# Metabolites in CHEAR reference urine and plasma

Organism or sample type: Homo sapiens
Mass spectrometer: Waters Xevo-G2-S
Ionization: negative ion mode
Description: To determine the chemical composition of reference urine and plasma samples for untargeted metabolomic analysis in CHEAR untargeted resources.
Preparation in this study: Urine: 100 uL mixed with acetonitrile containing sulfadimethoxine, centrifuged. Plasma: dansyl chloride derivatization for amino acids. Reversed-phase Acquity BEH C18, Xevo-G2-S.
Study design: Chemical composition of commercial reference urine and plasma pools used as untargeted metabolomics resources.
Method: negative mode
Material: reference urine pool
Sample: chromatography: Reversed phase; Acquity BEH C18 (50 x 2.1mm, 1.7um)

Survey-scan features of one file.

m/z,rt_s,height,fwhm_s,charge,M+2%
382.937,193,4.9e3,4,-,-
732.905,194,3.3e4,5,-,-
868.878,194,2.1e4,6,-,-
267.084,194,9.8e3,7,-,-
326.111,194,6.2e3,6,-,-
225.062,195,2.8e4,19,-,-
370.960,195,2.5e4,6,-,-
710.900,195,2.3e4,5,-,-
642.913,195,2.2e4,5,-,-
438.947,195,2.1e4,7,-,-
506.935,195,1.9e4,5,-,-
348.978,195,1.4e4,6,-,-
637.902,195,1.3e4,3,-,-
247.044,196,2.3e4,4,-,-
574.923,196,2.1e4,5,-,-
293.049,196,1.2e4,5,-,-
451.007,196,1.2e4,4,-,-
180.065,197,2.9e4,4,-,-
259.044,197,2.7e4,3,-,-
267.096,197,1.8e4,4,-,-
161.046,197,6.2e3,12,-,-
169.062,198,2.3e4,5,-,-
602.977,198,2.1e4,4,-,-
537.988,198,2.0e4,4,-,-
670.966,198,2.0e4,5,-,-
605.977,198,1.9e4,3,-,-
673.963,198,1.4e4,3,-,-
616.996,198,1.2e4,3,-,-
149.009,198,4.5e3,5,-,-
552.066,199,2.8e4,3,-,-
484.077,199,2.7e4,3,-,-
534.989,199,2.7e4,4,-,-
402.012,199,2.5e4,4,-,-
620.053,199,2.4e4,3,-,-
416.090,199,2.3e4,4,-,-
334.025,199,2.2e4,4,-,-
549.066,199,2.0e4,5,-,-
688.040,199,2.0e4,3,-,-
470.000,199,2.0e4,4,-,-
481.078,199,1.8e4,6,-,-
420.996,199,1.7e4,4,-,-
488.984,199,1.5e4,4,-,-
617.056,199,1.4e4,4,-,-
410.035,199,1.3e4,4,-,-
266.037,199,1.1e4,4,-,-
351.100,199,1.0e4,3,-,-
753.030,199,1.0e4,3,-,-
88.040,199,7.1e3,4,-,-
210.088,200,1.5e4,4,-,-
215.115,200,1.3e4,6,-,-
177.040,201,3.1e4,6,-,-
113.024,201,1.9e4,5,-,-
310.125,201,1.7e4,3,-,-
375.115,201,1.4e4,6,-,-
159.030,201,1.4e4,6,-,-
131.035,201,1.1e4,4,-,-
101.024,201,8.8e3,6,-,-
99.009,201,8.3e3,6,-,-
75.009,201,7.7e3,6,-,-
85.029,201,7.6e3,5,-,-
383.122,201,4.6e3,6,-,-
103.003,202,2.1e4,4,-,-
351.057,202,1.7e4,4,-,-
409.060,202,1.7e4,7,-,-
215.033,202,1.6e4,5,-,-
376.087,202,1.5e4,6,-,-
187.109,202,1.3e4,4,-,-
217.030,202,6.4e3,9,-,-
444.075,202,4.6e3,4,-,-
373.039,203,2.7e4,5,-,-
267.073,203,1.7e4,4,-,-
211.083,203,1.4e4,4,-,-
329.010,203,1.1e4,9,-,-
152.996,203,8.0e3,6,-,-
253.011,203,4.6e3,6,-,-
184.034,204,2.3e4,5,-,-
116.046,204,1.5e4,6,-,-
431.042,204,1.0e4,9,-,-
396.997,204,9.5e3,11,-,-
252.022,204,7.5e3,5,-,-
521.012,204,6.7e3,11,-,-
296.991,204,4.6e3,6,-,-
509.008,204,4.5e3,9,-,-
465.000,204,4.3e3,9,-,-
589.013,204,4.0e3,7,-,-
259.012,205,2.2e4,7,-,-
370.959,205,2.1e4,5,-,-
384.936,205,1.9e4,4,-,-
520.912,205,1.4e4,4,-,-
438.946,205,1.2e4,4,-,-
387.997,205,1.1e4,5,-,-
455.985,205,9.6e3,4,-,-
320.009,205,9.4e3,5,-,-
427.010,205,9.1e3,6,-,-
213.001,205,8.1e3,6,-,-
238.932,205,6.4e3,4,-,-
352.038,205,5.7e3,4,-,-
499.028,205,5.6e3,8,-,-
283.004,205,4.9e3,9,-,-
589.002,205,4.6e3,10,-,-
322.994,205,4.5e3,11,-,-
527.033,205,3.8e3,4,-,-
611.001,205,3.2e3,10,-,-
148.063,206,2.0e4,4,-,-
280.105,206,1.5e4,4,-,-
295.092,206,1.0e4,4,-,-
350.991,206,6.9e3,6,-,-
282.001,206,6.3e3,4,-,-
170.989,206,5.3e3,13,-,-
218.989,206,5.2e3,7,-,-
220.983,206,5.1e3,12,-,-
358.999,206,5.0e3,16,-,-
291.009,206,4.9e3,11,-,-
242.988,206,4.7e3,19,-,-
326.988,206,3.9e3,7,-,-
468.996,206,3.9e3,9,-,-
309.000,206,3.6e3,16,-,-
106.041,206,3.6e3,6,-,-
661.021,206,3.4e3,6,-,-
159.077,206,3.3e3,7,-,-
464.847,207,1.4e4,3,-,-
239.077,207,1.1e4,6,-,-
448.997,207,8.1e3,10,-,-
405.023,207,6.7e3,8,-,-
336.985,207,6.5e3,6,-,-
302.987,207,5.1e3,11,-,-
651.015,207,4.8e3,5,-,-
300.991,207,4.8e3,16,-,-
228.991,207,4.7e3,12,-,-
505.015,207,4.5e3,12,-,-
240.990,207,4.4e3,7,-,-
223.001,207,3.6e3,7,-,-
579.014,207,3.5e3,5,-,-
354.990,207,3.3e3,9,-,-
479.002,207,3.3e3,9,-,-
332.955,208,3.0e4,6,-,-
165.041,208,2.5e4,6,-,-
396.858,208,2.0e4,4,-,-
137.035,208,1.7e4,4,-,-
474.890,208,1.3e4,3,-,-
167.046,208,1.3e4,4,-,-
274.998,208,9.5e3,8,-,-
572.865,208,8.9e3,5,-,-
112.937,208,6.9e3,8,-,-
471.001,208,6.0e3,5,-,-
264.991,208,5.9e3,12,-,-
489.001,208,5.7e3,10,-,-
357.000,208,5.5e3,7,-,-
476.828,208,5.4e3,4,-,-
300.994,208,5.2e3,7,-,-
298.998,208,5.2e3,8,-,-
451.007,208,4.9e3,6,-,-
276.993,208,4.8e3,12,-,-
158.939,208,4.5e3,8,-,-
369.001,208,4.5e3,8,-,-
374.988,208,4.4e3,13,-,-
182.046,208,4.2e3,7,-,-
247.000,208,4.2e3,16,-,-
487.018,208,4.0e3,6,-,-
613.018,208,4.0e3,9,-,-
367.007,208,4.0e3,12,-,-
226.995,208,3.9e3,8,-,-
100.934,208,3.9e3,10,-,-
268.986,208,3.9e3,11,-,-
224.999,208,3.5e3,13,-,-
230.986,208,3.4e3,8,-,-
310.973,209,2.9e4,9,-,-
306.892,209,2.2e4,4,-,-
448.827,209,2.2e4,5,-,-
402.810,209,2.1e4,4,-,-
522.771,209,2.0e4,5,-,-
236.001,209,1.9e4,5,-,-
315.002,209,1.7e4,8,-,-
355.956,209,1.6e4,4,-,-
430.928,209,1.5e4,5,-,-
642.728,209,1.2e4,4,-,-
312.991,209,1.1e4,13,-,-
377.937,209,7.4e3,4,-,-
138.020,209,6.1e3,8,-,-
264.993,209,6.0e3,9,-,-
114.949,209,3.9e3,16,-,-
226.083,209,3.6e3,5,-,-
99.926,209,3.6e3,7,-,-
192.989,209,3.3e3,8,-,-
229.013,209,3.2e3,9,-,-
293.055,210,2.6e4,5,-,-
85.029,210,2.5e4,8,-,-
147.030,210,2.1e4,8,-,-
98.956,210,2.0e4,8,-,-
205.035,210,2.0e4,8,-,-
482.783,210,1.3e4,6,-,-
573.886,210,1.2e4,4,-,-
295.052,210,1.2e4,5,-,-
154.998,210,1.2e4,8,-,-
209.030,210,1.1e4,8,-,-
134.895,210,1.0e4,10,-,-
178.842,210,9.3e3,8,-,-
374.830,210,8.1e3,4,-,-
550.886,210,7.6e3,5,-,-
257.078,210,7.2e3,4,-,-
